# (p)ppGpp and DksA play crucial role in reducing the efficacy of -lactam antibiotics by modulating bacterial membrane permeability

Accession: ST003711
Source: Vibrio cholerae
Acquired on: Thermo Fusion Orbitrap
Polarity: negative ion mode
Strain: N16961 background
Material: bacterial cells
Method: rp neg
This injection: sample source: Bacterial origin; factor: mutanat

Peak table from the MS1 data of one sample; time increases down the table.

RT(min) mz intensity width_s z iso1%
12.41 181.9766 5.6e3 43 - -
12.41 708.8275 4.6e3 16 - -
12.41 147.9700 4.4e3 57 - -
12.41 366.9025 4.0e3 27 - -
12.44 520.9105 1.7e4 39 - -
12.44 204.9568 1.3e4 43 - -
12.44 537.9007 1.1e4 43 - -
12.44 114.9897 1.1e4 19 - -
12.44 417.8997 9.7e3 41 - -
12.44 485.8873 8.9e3 41 - -
12.44 244.9717 7.8e3 28 - -
12.44 136.8628 7.7e3 20 - -
12.44 376.9038 5.5e3 39 - -
12.44 393.8941 5.3e3 34 - -
12.44 367.9067 4.7e3 53 - -
12.44 526.8558 4.4e3 28 - -
12.47 349.9123 1.1e4 39 - -
12.47 447.9098 4.4e3 11 - -
12.47 365.8843 4.2e3 18 - -
12.47 149.0243 4.0e3 21 - -
12.50 132.8677 3.1e4 12 - -
12.50 280.9383 1.5e4 28 - -
12.50 605.8883 7.7e3 51 - -
12.50 172.9578 6.3e3 34 - -
12.50 171.1026 5.5e3 46 - -
12.50 543.8461 3.8e3 21 - -
12.50 428.8721 3.8e3 11 - -
12.50 402.8703 3.8e3 12 - -
12.53 146.9385 3.3e4 43 - -
12.53 90.9926 1.3e4 11 - -
12.53 201.9324 7.5e3 23 - -
12.53 604.8722 7.0e3 39 - -
12.53 166.9941 5.2e3 30 - -
12.53 111.0086 4.8e3 25 - -
12.53 672.8599 4.6e3 16 - -
12.53 76.9878 3.7e3 21 - -
12.53 159.9862 3.1e3 7 - -
12.53 155.0712 2.8e3 9 - -
12.56 91.2348 9.2e3 19 - -
12.56 408.8873 4.0e3 39 - -
12.56 126.8809 3.4e3 16 - -
12.56 140.0352 3.2e3 16 - -
12.56 199.0976 3.1e3 35 - -
12.56 115.0147 3.1e3 19 - -
12.59 255.9220 1.4e4 62 - -
12.59 330.9209 6.4e3 19 - -
12.59 340.8996 5.8e3 44 - -
12.59 596.6670 4.1e3 18 - -
12.59 584.1742 4.0e3 19 - -
12.59 388.9129 3.9e3 12 - -
12.61 114.0194 5.4e3 28 - -
12.61 132.0301 4.7e3 75 - -
12.61 182.8966 4.0e3 14 - -
12.61 547.9578 3.9e3 16 - -
12.64 184.9503 9.0e3 39 - -
12.64 187.9344 5.5e3 37 - -
12.64 222.9500 4.9e3 35 - -
12.67 409.5078 3.5e3 25 - -
12.67 528.8432 3.3e3 23 - -
12.70 91.0143 1.5e4 32 - -
12.73 136.8630 2.1e4 52 - -
12.73 315.9337 5.6e3 27 - -
12.73 176.9520 4.7e3 21 - -
12.73 232.9351 3.4e3 32 - -
12.73 306.9242 3.0e3 21 - -
12.76 270.9709 1.2e4 55 - -
12.76 298.9436 4.2e3 28 - -
12.76 133.0141 4.2e3 14 - -
12.76 163.9287 4.1e3 12 - -
12.76 152.9253 3.8e3 41 - -
12.76 100.0038 3.5e3 48 - -
12.76 90.9522 3.3e3 9 - -
12.76 127.0011 2.9e3 16 - -
12.79 320.9534 6.2e3 25 - -
12.79 179.0349 3.9e3 28 - -
12.79 118.9309 3.3e3 12 - -
12.79 476.8746 3.0e3 25 - -
12.82 219.9516 6.6e3 75 - -
12.82 254.9171 4.3e3 18 - -
12.82 85.0293 3.1e3 39 - -
12.85 269.2124 4.2e3 39 - -
12.85 307.8959 3.2e3 27 - -
12.88 177.0404 4.1e3 12 - -
12.88 91.2346 3.8e3 14 - -
12.88 232.9446 3.4e3 37 - -
12.88 218.9326 3.2e3 11 - -
12.91 561.5407 7.3e3 92 - -
12.91 73.0293 4.5e3 46 - -
12.91 171.8314 4.3e3 34 - -
12.91 409.5083 4.1e3 12 - -
12.91 475.8377 3.3e3 16 - -
12.91 138.8600 3.2e3 18 - -
12.91 435.9064 3.0e3 23 - -
12.94 134.0471 3.4e4 67 - -
12.94 365.8888 5.2e3 21 - -
12.94 318.9298 4.5e3 27 - -
12.97 116.0351 2.9e4 68 - -
12.97 192.9934 2.6e4 52 - -
12.97 511.8533 4.8e3 18 - -
13.00 164.9984 6.0e3 37 - -
13.00 606.6551 4.7e3 19 - -
13.00 126.8808 4.0e3 14 - -
13.00 203.8863 3.3e3 18 - -
13.03 162.8390 3.0e4 23 - -
13.03 393.8941 3.4e3 12 - -
13.03 221.9030 3.3e3 19 - -
13.06 242.9760 9.8e3 34 - -
13.06 114.9896 6.6e3 30 - -
13.06 308.9411 3.2e3 9 - -
13.06 125.0242 3.1e3 16 - -
13.06 201.9324 3.0e3 12 - -
13.06 380.9001 2.8e3 25 - -
13.09 596.6673 8.3e3 27 - -
13.09 254.9171 3.4e3 9 - -
13.12 196.9439 1.4e4 53 - -
13.12 248.9222 4.7e3 89 - -
13.12 327.8594 3.9e3 27 - -
13.12 139.0399 3.9e3 11 - -
13.15 297.9008 4.6e3 27 - -
13.15 222.9499 3.8e3 18 - -
13.15 435.8574 3.3e3 41 - -
13.15 440.9118 3.2e3 32 - -
13.15 598.8547 3.0e3 9 - -
13.18 417.8998 3.3e3 25 - -
13.18 159.9862 3.1e3 27 - -
13.20 112.9990 1.5e4 12 - -
13.20 406.9033 4.7e3 57 - -
13.20 187.9343 3.8e3 52 - -
13.23 410.9353 5.1e3 34 - -
13.23 292.9584 3.7e3 16 - -
13.23 142.9750 3.2e3 27 - -
13.23 133.0141 3.2e3 13 - -
13.23 146.9877 3.1e3 22 - -
13.23 169.0869 3.0e3 43 - -
13.26 91.0545 2.9e3 20 - -
13.26 344.9112 2.6e3 13 - -
13.30 394.8909 3.2e4 7 - -
13.30 102.9486 3.0e4 7 - -
13.30 170.8707 2.5e4 7 - -
13.30 216.8771 2.4e4 7 - -
13.30 191.8550 2.1e4 7 - -
13.30 241.8991 1.8e4 7 - -
13.30 224.9088 1.6e4 7 - -
13.30 194.9243 1.6e4 7 - -
13.30 188.9330 1.5e4 7 - -
13.30 136.9097 1.5e4 7 - -
13.30 172.8678 1.3e4 7 - -
13.30 103.9200 1.3e4 7 - -
13.30 141.8680 1.3e4 7 - -
13.30 127.0148 1.3e4 89 - -
13.30 343.8938 1.2e4 13 - -
13.30 143.8650 1.0e4 6 - -
13.30 185.8657 9.6e3 13 - -
13.30 316.8747 8.8e3 7 - -
13.30 91.2347 4.6e3 16 - -
13.30 193.9520 3.4e3 18 - -
13.33 402.9953 4.8e3 20 - -
13.33 486.9033 4.3e3 25 - -
13.33 250.1450 3.4e3 57 - -
13.33 76.0119 3.2e3 13 - -
13.33 131.9799 2.7e3 14 - -
13.39 101.0242 3.4e4 82 - -
13.39 137.8989 3.9e3 37 - -
13.39 140.0351 3.1e3 11 - -
13.42 354.9455 4.4e3 36 - -
13.42 185.1183 4.1e3 43 - -
13.42 169.0505 3.3e3 14 - -
13.42 145.9496 2.8e3 14 - -
13.45 91.0130 1.4e4 14 - -
13.45 90.9954 1.2e4 32 - -
13.45 565.0482 4.0e3 53 - -
13.45 430.9285 3.9e3 18 - -
13.45 181.9472 3.8e3 18 - -
13.45 184.9342 2.8e3 14 - -
13.45 437.8486 2.8e3 9 - -
13.45 113.9261 2.6e3 20 - -
13.48 280.9414 5.9e3 36 - -
13.48 164.0353 2.3e3 16 - -
13.51 174.8288 4.4e3 14 - -
13.53 170.9459 5.7e3 53 - -
13.53 459.8755 3.4e3 19 - -
13.53 220.8454 3.2e3 25 - -
13.56 367.9066 3.4e3 25 - -
13.56 262.9118 3.4e3 39 - -
13.56 535.5865 3.1e3 28 - -
13.56 85.0293 2.9e3 11 - -
13.59 254.9171 4.8e3 23 - -
13.59 203.8863 4.6e3 21 - -
13.59 204.9935 4.3e3 41 - -
13.59 479.8690 3.3e3 9 - -
13.59 344.9115 3.3e3 12 - -
13.62 208.9366 1.1e4 34 - -
13.62 167.9729 4.1e3 34 - -
13.65 134.0471 2.9e4 32 - -
13.65 237.9078 3.5e3 39 - -
13.65 158.0458 3.2e3 19 - -
13.68 200.9653 4.4e3 64 - -
13.68 125.0242 3.1e3 11 - -
13.68 217.8502 3.1e3 34 - -
13.71 440.8893 3.4e3 32 - -
13.71 142.9750 3.4e3 27 - -
13.71 150.9469 2.9e3 14 - -
13.74 314.9529 3.1e3 16 - -
13.77 90.9929 1.4e4 18 - -
13.80 91.2349 6.9e3 25 - -
13.80 139.0035 2.3e3 11 - -
